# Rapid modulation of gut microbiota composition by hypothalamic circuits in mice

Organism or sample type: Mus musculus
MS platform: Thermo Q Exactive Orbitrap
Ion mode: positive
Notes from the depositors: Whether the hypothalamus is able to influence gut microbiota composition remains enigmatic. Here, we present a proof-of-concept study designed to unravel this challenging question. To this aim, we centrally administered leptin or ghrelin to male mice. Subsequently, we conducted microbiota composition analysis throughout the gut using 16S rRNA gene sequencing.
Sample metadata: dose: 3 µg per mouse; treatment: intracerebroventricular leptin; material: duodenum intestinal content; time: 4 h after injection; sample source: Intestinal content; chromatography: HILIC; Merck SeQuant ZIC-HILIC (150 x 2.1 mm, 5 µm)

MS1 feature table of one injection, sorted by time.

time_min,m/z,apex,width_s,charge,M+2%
9.86,306.1441,2.7e5,13,-,-
9.86,413.2386,1.5e5,13,-,-
9.86,531.3122,1.2e5,26,-,-
9.86,142.1104,7.9e4,42,-,-
9.86,75.0998,6.9e4,75,-,-
9.86,89.0709,5.6e4,45,-,-
9.91,145.0994,1.3e6,13,-,-
9.91,191.1048,1.3e6,16,-,-
9.91,324.1549,5.7e5,22,-,-
9.91,118.0642,5.0e5,29,-,-
9.91,531.2770,4.7e5,13,-,-
9.91,144.0807,1.6e5,10,-,-
9.91,344.1810,1.2e5,16,-,-
9.96,61.0399,7.2e5,28,-,-
9.96,388.2183,6.8e5,13,-,-
9.96,152.0705,4.9e5,41,-,-
9.96,414.2342,2.6e5,10,-,-
9.96,168.0767,2.3e5,122,-,-
9.96,403.2179,1.7e5,36,-,-
9.96,83.0661,1.2e5,97,-,-
10.02,154.0861,1.8e5,41,-,-
10.02,780.2910,1.6e5,16,-,-
10.07,253.1178,8.5e5,16,-,-
10.07,231.1449,6.4e5,16,-,-
10.07,156.0420,5.8e5,13,-,-
10.07,192.1015,1.9e5,22,-,-
10.07,81.0644,1.1e5,106,-,-
10.12,145.1083,3.7e5,19,-,-
10.12,306.2786,7.6e4,77,-,-
10.12,97.0396,7.2e4,90,-,-
10.18,75.0756,1.3e6,13,-,-
10.18,245.1605,1.1e6,16,-,-
10.18,317.1817,1.1e6,13,-,-
10.18,67.0418,6.2e5,84,-,-
10.18,177.1345,4.8e5,16,-,-
10.23,116.0740,1.5e6,13,1,-
10.23,116.0365,1.1e6,13,-,-
10.23,122.0269,9.9e5,54,-,-
10.23,161.0920,9.2e5,9,-,-
10.23,79.0291,8.3e5,243,-,-
